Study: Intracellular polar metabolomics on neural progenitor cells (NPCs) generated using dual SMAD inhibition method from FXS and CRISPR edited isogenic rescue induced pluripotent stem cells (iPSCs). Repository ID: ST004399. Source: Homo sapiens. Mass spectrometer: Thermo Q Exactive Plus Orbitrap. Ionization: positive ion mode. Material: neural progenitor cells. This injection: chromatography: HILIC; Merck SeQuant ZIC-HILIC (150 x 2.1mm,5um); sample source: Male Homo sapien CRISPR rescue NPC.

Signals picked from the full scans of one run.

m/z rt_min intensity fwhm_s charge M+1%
136.067 11.88 4.6e4 25 - -
206.081 11.88 4.2e4 35 - -
103.123 11.90 4.1e4 33 - -
184.097 11.90 3.9e4 14 - -
120.066 11.90 3.5e4 19 - -
132.089 11.90 3.4e4 10 - -
72.045 11.92 5.3e4 115 - -
243.157 11.95 1.8e5 16 - -
828.087 11.95 8.2e4 39 - -
117.066 11.95 3.6e4 9 - -
221.092 11.95 3.4e4 14 - -
239.106 11.97 2.3e5 6 - -
545.965 11.97 2.1e5 19 1 35
128.143 11.97 4.5e4 40 - -
180.113 11.97 4.3e4 13 - -
313.175 11.97 4.2e4 14 - -
563.977 12.00 2.6e5 17 - -
586.993 12.00 1.2e5 16 1 32
89.073 12.00 7.0e4 74 - -
216.087 12.00 4.6e4 17 - -
126.066 12.00 4.2e4 13 - -
83.086 12.00 3.9e4 17 - -
128.107 12.02 4.5e4 33 - -
279.101 12.02 4.0e4 17 - -
168.138 12.02 4.0e4 27 - -
172.169 12.02 3.6e4 26 - -
156.065 12.02 3.4e4 10 - -
223.154 12.02 3.4e4 12 - -
127.050 12.04 4.8e4 33 - -
188.139 12.04 4.5e4 33 - -
91.055 12.07 1.2e5 101 - -
744.585 12.07 8.1e4 10 - -
152.057 12.09 2.0e5 61 - -
106.099 12.09 8.9e4 62 - -
88.079 12.09 7.7e4 17 - -
110.073 12.09 4.9e4 72 - -
154.050 12.09 3.7e4 38 - -
190.097 12.09 3.6e4 16 - -
195.076 12.09 3.5e4 16 - -
245.113 12.09 3.2e4 13 - -
122.006 12.12 8.5e4 79 - -
122.060 12.12 4.8e4 29 - -
218.129 12.12 3.6e4 10 - -
163.075 12.12 3.0e4 9 - -
220.925 12.14 8.9e4 75 - -
87.056 12.14 5.3e4 66 - -
136.067 12.14 4.6e4 23 - -
101.116 12.14 4.2e4 19 - -
208.133 12.14 3.3e4 14 - -
126.103 12.16 3.5e5 42 - -
325.160 12.16 1.3e5 20 - -
487.213 12.16 1.1e5 16 - -
146.129 12.16 7.8e4 78 - -
142.134 12.16 4.4e4 12 - -
210.112 12.16 4.0e4 13 - -
137.107 12.19 4.2e4 16 - -
145.049 12.19 4.0e4 13 - -
122.096 12.19 3.4e4 12 - -
128.954 12.21 7.2e4 69 - -
207.017 12.21 4.1e4 19 - -
282.202 12.24 7.9e4 29 - -
181.031 12.24 7.6e4 81 - -
180.044 12.24 5.0e4 13 - -
205.004 12.24 4.9e4 26 - -
88.079 12.26 8.7e4 14 - -
105.122 12.26 6.8e4 22 - -
123.060 12.26 5.5e4 32 - -
383.217 12.26 5.1e4 9 - -
248.077 12.26 4.3e4 22 - -
148.108 12.26 4.2e4 9 - -
252.191 12.29 7.4e4 29 - -
197.008 12.29 5.4e4 26 - -
269.211 12.29 4.8e4 111 - -
175.086 12.29 4.2e4 23 - -
174.160 12.29 4.1e4 19 - -
117.066 12.29 3.4e4 13 - -
127.087 12.31 5.0e5 23 - -
146.165 12.31 3.9e5 26 - -
118.091 12.31 7.1e4 52 - -
238.176 12.31 4.6e4 12 - -
126.103 12.33 3.4e5 43 - -
191.186 12.33 8.5e4 23 - -
187.144 12.33 6.0e4 25 - -
212.105 12.33 4.9e4 20 - -
206.067 12.33 4.5e4 45 - -
192.138 12.33 3.9e4 14 - -
88.079 12.36 6.7e4 9 - -
933.664 12.36 6.3e4 12 - -
179.154 12.36 5.3e4 30 - -
105.066 12.36 3.2e4 12 - -
988.585 12.38 9.7e4 27 - -
221.092 12.38 3.6e4 14 - -
97.040 12.41 5.6e4 72 - -
128.107 12.43 4.5e4 29 - -
933.719 12.45 1.3e5 10 - -
988.289 12.45 4.3e4 12 - -
190.097 12.45 4.2e4 26 - -
361.035 12.45 4.1e4 7 - -
191.102 12.48 1.7e5 17 - -
988.703 12.48 1.6e5 16 - -
988.816 12.48 1.2e5 4 - -
468.182 12.48 1.1e5 10 - -
401.049 12.48 1.0e5 16 - -
166.050 12.48 9.5e4 12 - -
386.074 12.48 7.2e4 17 - -
138.018 12.48 6.5e4 7 - -
681.093 12.48 6.0e4 7 - -
212.104 12.48 5.0e4 12 - -
989.938 12.48 4.9e4 12 - -
100.051 12.48 4.5e4 35 - -
212.055 12.50 4.0e5 10 - -
84.045 12.50 2.8e5 19 - -
240.050 12.50 2.0e5 12 - -
988.527 12.50 1.6e5 9 - -
988.641 12.50 1.5e5 12 - -
988.467 12.50 1.0e5 17 - -
119.086 12.50 8.9e4 12 - -
222.040 12.50 8.2e4 9 - -
400.053 12.50 8.0e4 13 - -
442.022 12.50 7.4e4 17 - -
710.219 12.50 5.4e4 13 - -
140.126 12.50 4.9e4 30 - -
80.519 12.50 4.6e4 6 - -
213.094 12.50 4.6e4 23 - -
194.045 12.53 5.1e5 12 - -
360.032 12.53 4.4e5 10 - -
130.050 12.53 3.2e5 16 - -
988.879 12.53 1.5e5 20 - -
222.116 12.53 1.4e5 13 - -
555.146 12.53 9.3e4 12 - -
422.036 12.53 7.8e4 10 - -
445.111 12.53 7.3e4 6 - -
388.341 12.53 6.5e4 173 - -
176.034 12.53 6.0e4 7 - -
150.055 12.53 5.4e4 30 - -
278.247 12.53 5.1e4 10 - -
200.058 12.53 5.0e4 13 - -
206.102 12.53 4.7e4 33 - -
383.217 12.53 4.7e4 9 - -
443.150 12.53 4.3e4 7 - -
385.072 12.55 2.7e5 17 - -
148.060 12.55 1.4e5 19 - -
91.054 12.55 7.9e4 16 - -
192.102 12.55 7.7e4 38 - -
464.004 12.55 5.1e4 16 - -
316.190 12.57 1.1e5 23 - -
268.118 12.57 7.5e4 46 - -
212.105 12.57 6.7e4 82 - -
216.087 12.57 4.7e4 10 - -
255.155 12.57 3.9e4 16 - -
180.065 12.57 3.8e4 7 - -
366.040 12.60 1.3e5 20 - -
194.093 12.60 4.8e4 25 - -
87.044 12.60 4.7e4 39 - -
407.054 12.62 8.8e4 14 - -
136.067 12.62 4.3e4 25 - -
177.095 12.62 4.2e4 16 - -
715.058 12.65 9.0e4 29 - -
150.077 12.67 1.5e5 152 - -
188.139 12.67 5.1e4 14 - -
91.055 12.69 9.5e4 22 - -
71.061 12.69 4.1e4 17 - -
128.143 12.69 3.8e4 14 - -
324.216 12.69 3.8e4 12 - -
218.984 12.72 8.2e4 129 - -
182.023 12.72 5.3e4 64 - -
206.081 12.72 4.5e4 12 - -
133.101 12.72 4.1e4 12 - -
117.066 12.72 3.6e4 13 - -
103.123 12.72 3.6e4 10 - -
127.087 12.74 5.2e5 20 1 9
142.134 12.74 5.0e4 35 - -
178.086 12.74 4.3e4 16 - -
118.083 12.77 7.0e4 14 - -
180.044 12.77 4.5e4 14 - -
147.092 12.77 4.0e4 16 - -
714.558 12.79 3.5e5 6 - -
193.122 12.79 3.8e4 12 - -
779.425 12.82 1.5e5 25 - -
105.110 12.82 5.3e4 12 - -
192.113 12.82 4.0e4 26 - -
714.724 12.84 2.6e5 22 - -
714.641 12.84 2.5e5 26 - -
714.808 12.84 2.0e5 22 - -
71.069 12.84 4.5e4 127 - -
101.060 12.84 4.1e4 25 - -
857.266 12.86 7.5e4 7 2 79
231.181 12.86 4.8e4 39 - -
132.089 12.86 4.4e4 13 - -
779.608 12.89 2.1e5 13 - -
175.110 12.89 1.6e5 13 - -
779.516 12.89 1.4e5 33 - -
779.334 12.89 9.4e4 19 - -
248.112 12.89 6.8e4 33 - -
137.107 12.89 5.4e4 6 - -
168.138 12.89 4.9e4 13 - -
136.056 12.89 4.1e4 42 - -
158.117 12.89 4.0e4 22 - -
779.699 12.91 1.9e5 10 - -
714.474 12.91 1.6e5 23 2 86
292.186 12.91 1.3e5 61 - -
165.070 12.91 5.0e4 13 - -
148.087 12.91 4.6e4 61 - -
216.087 12.91 4.4e4 12 - -
73.077 12.91 4.2e4 17 - -
105.107 12.91 3.6e4 10 - -
157.108 12.94 8.3e4 22 - -
248.196 12.94 5.0e4 39 - -
150.091 12.94 4.4e4 30 - -
179.090 12.94 4.1e4 14 - -
127.087 12.96 5.2e5 30 - -
131.129 12.96 9.1e4 35 - -
175.129 12.96 8.7e4 19 - -
254.092 12.96 5.9e4 17 - -
156.065 12.96 4.3e4 42 - -
201.160 12.96 3.8e4 16 - -
312.212 12.98 1.3e5 46 - -
219.083 12.98 8.0e4 13 - -
298.197 12.98 7.1e4 143 - -
165.113 12.98 6.2e4 156 - -
180.044 12.98 5.1e4 13 - -
172.112 12.98 4.8e4 14 - -
97.040 12.98 4.5e4 19 - -
89.060 12.98 4.5e4 93 - -
192.138 12.98 4.4e4 17 - -
219.109 13.01 4.2e5 19 - -
176.116 13.01 4.1e5 19 - -
158.092 13.01 3.3e5 23 - -
197.101 13.01 2.4e5 14 - -
386.206 13.01 8.8e4 14 - -
237.081 13.01 5.1e4 13 - -
508.003 13.01 4.9e4 36 - -
75.094 13.01 3.8e4 14 - -
238.114 13.03 1.6e5 17 - -
91.054 13.03 8.6e4 14 - -
142.948 13.03 7.1e4 139 - -
175.112 13.06 1.6e5 12 - -
105.111 13.06 5.5e4 25 - -
137.984 13.06 3.8e4 9 - -
175.127 13.08 2.0e5 22 - -
118.091 13.08 8.9e4 38 - -
247.176 13.08 7.7e4 30 - -
148.108 13.08 4.8e4 120 - -
383.217 13.08 4.7e4 9 - -
197.128 13.08 4.7e4 35 - -
118.090 13.10 7.7e4 26 - -
128.107 13.10 4.5e4 42 - -
147.092 13.10 3.5e4 23 - -
126.103 13.13 3.1e5 22 - -
179.154 13.13 6.9e4 51 - -
203.223 13.13 5.1e4 46 - -
116.118 13.13 4.9e4 51 - -
89.055 13.13 4.9e4 39 - -
172.169 13.13 4.2e4 17 - -
180.138 13.13 4.1e4 39 - -
95.086 13.15 4.6e4 19 - -
100.040 13.15 3.9e4 48 - -
272.185 13.15 3.7e4 7 - -
428.036 13.18 5.5e4 9 - -
154.097 13.18 4.8e4 67 - -
229.166 13.20 1.4e5 27 - -
123.060 13.20 5.5e4 17 - -
120.066 13.20 4.3e4 10 - -
113.090 13.22 7.3e4 33 - -
313.175 13.25 4.2e4 10 - -
208.133 13.25 4.2e4 12 - -
184.097 13.25 4.0e4 10 - -
91.054 13.27 1.0e5 26 - -
248.113 13.27 5.0e4 30 - -
117.139 13.27 4.6e4 33 - -
73.077 13.27 4.2e4 14 - -
147.055 13.27 4.1e4 9 - -
210.133 13.27 3.7e4 9 - -
168.102 13.27 3.5e4 7 - -
206.102 13.27 3.5e4 14 - -
137.107 13.30 5.4e4 16 - -
132.089 13.30 4.4e4 13 - -
122.060 13.30 4.0e4 58 - -
157.988 13.30 3.9e4 19 - -
152.082 13.30 3.6e4 12 - -
88.073 13.32 1.1e5 45 - -
316.189 13.32 4.3e4 32 - -
324.217 13.32 3.8e4 6 - -
128.082 13.32 3.8e4 33 - -
154.050 13.34 4.3e4 36 - -
145.049 13.34 3.9e4 26 - -
275.091 13.34 3.8e4 16 - -
206.081 13.34 3.8e4 13 - -
75.064 13.34 3.1e4 13 - -
180.102 13.37 6.3e4 240 - -
101.060 13.37 5.2e4 119 - -
172.112 13.37 4.9e4 49 - -
207.017 13.37 3.5e4 19 - -
213.094 13.37 3.1e4 17 - -
220.925 13.39 9.0e4 139 - -
201.972 13.39 6.7e4 113 - -
174.076 13.39 3.2e4 16 - -
255.155 13.42 4.5e4 16 - -
180.113 13.42 3.2e4 16 - -
142.052 13.44 4.8e4 42 - -
75.094 13.44 4.0e4 12 - -
296.045 13.44 3.4e4 10 - -
156.077 13.47 5.8e4 48 - -
162.102 13.49 4.5e4 17 - -
165.070 13.49 4.4e4 36 - -
103.123 13.51 4.6e4 39 - -
194.093 13.51 4.3e4 149 - -
192.113 13.51 4.1e4 23 - -
351.937 13.51 4.0e4 19 - -
180.065 13.51 3.8e4 30 - -
160.116 13.51 3.4e4 26 - -
274.994 13.51 3.4e4 10 - -
126.103 13.54 2.7e5 13 - -
193.122 13.54 4.9e4 40 - -
142.134 13.54 4.8e4 42 - -
383.217 13.54 4.6e4 33 - -
231.181 13.54 3.7e4 22 - -
171.138 13.54 3.4e4 10 - -
127.087 13.56 5.3e5 17 - -
118.083 13.56 7.5e4 14 - -
324.216 13.56 4.6e4 52 - -
192.102 13.56 4.4e4 9 - -
137.107 13.56 4.2e4 20 - -
192.138 13.56 4.2e4 69 - -
161.071 13.56 4.2e4 35 - -
177.095 13.56 3.8e4 30 - -
83.086 13.59 4.8e4 65 - -
365.207 13.59 4.1e4 39 - -
130.123 13.59 3.7e4 16 - -
252.163 13.63 8.5e4 23 - -
133.079 13.63 5.4e4 64 - -
196.097 13.63 3.9e4 33 - -
225.144 13.63 3.7e4 14 - -
206.081 13.63 3.3e4 13 - -
96.958 13.66 5.6e4 62 - -
147.055 13.66 4.1e4 17 - -
91.055 13.68 9.4e4 13 - -
123.060 13.68 6.1e4 25 - -
128.143 13.68 4.4e4 61 - -
150.091 13.71 6.0e4 126 - -
112.040 13.71 5.6e4 119 - -
136.056 13.71 3.6e4 12 - -
123.052 13.75 5.8e4 41 - -
178.086 13.75 4.0e4 12 - -
176.118 13.80 5.4e4 12 - -
167.093 13.80 5.1e4 54 - -
259.950 13.80 4.7e4 93 - -
272.185 13.80 4.3e4 30 - -
147.084 13.80 4.3e4 13 - -
248.196 13.80 4.1e4 22 - -
172.169 13.80 4.1e4 17 - -
275.090 13.80 3.8e4 10 - -
179.118 13.80 3.4e4 7 - -
81.070 13.80 3.3e4 23 - -
183.028 13.80 3.2e4 7 - -
127.087 13.83 5.0e5 22 - -
126.103 13.85 3.0e5 20 - -
118.091 13.85 7.3e4 27 - -
147.068 13.85 5.3e4 111 - -
152.082 13.85 4.8e4 85 - -
197.128 13.85 4.7e4 10 - -
136.067 13.85 4.5e4 14 - -
126.128 13.85 3.8e4 16 - -
116.118 13.85 3.4e4 9 - -
239.160 13.88 5.6e4 152 - -
152.107 13.88 3.7e4 12 - -
126.066 13.90 6.6e4 139 - -
105.074 13.90 5.6e4 139 - -
248.077 13.90 4.5e4 109 - -
186.112 13.90 4.3e4 13 - -
122.096 13.90 4.3e4 19 - -
117.066 13.90 3.9e4 14 - -
158.117 13.90 3.6e4 54 - -
118.082 13.92 6.7e4 46 - -
208.165 13.92 3.9e4 26 - -
125.060 13.92 3.9e4 16 - -
91.055 13.95 9.2e4 19 - -
148.087 13.95 4.9e4 9 - -
206.102 13.95 4.3e4 29 - -
75.094 13.95 4.2e4 23 - -
150.027 13.95 3.7e4 10 - -
136.056 13.95 3.6e4 13 - -
156.077 13.97 4.5e4 32 - -
178.035 13.97 3.7e4 32 - -
208.133 14.00 3.8e4 20 - -
179.118 14.00 3.4e4 10 - -
202.155 14.00 3.2e4 14 - -
117.139 14.02 4.4e4 35 - -
118.082 14.04 6.4e4 41 - -
162.102 14.04 4.6e4 10 - -
89.055 14.04 4.1e4 51 - -
182.117 14.04 3.5e4 20 - -
231.181 14.07 4.5e4 69 - -
161.071 14.07 4.2e4 43 - -
279.101 14.07 3.7e4 9 - -
142.052 14.09 4.5e4 9 - -
212.084 14.09 4.4e4 25 - -
101.116 14.09 4.2e4 12 - -
116.118 14.09 4.1e4 12 - -
180.065 14.09 3.4e4 19 - -
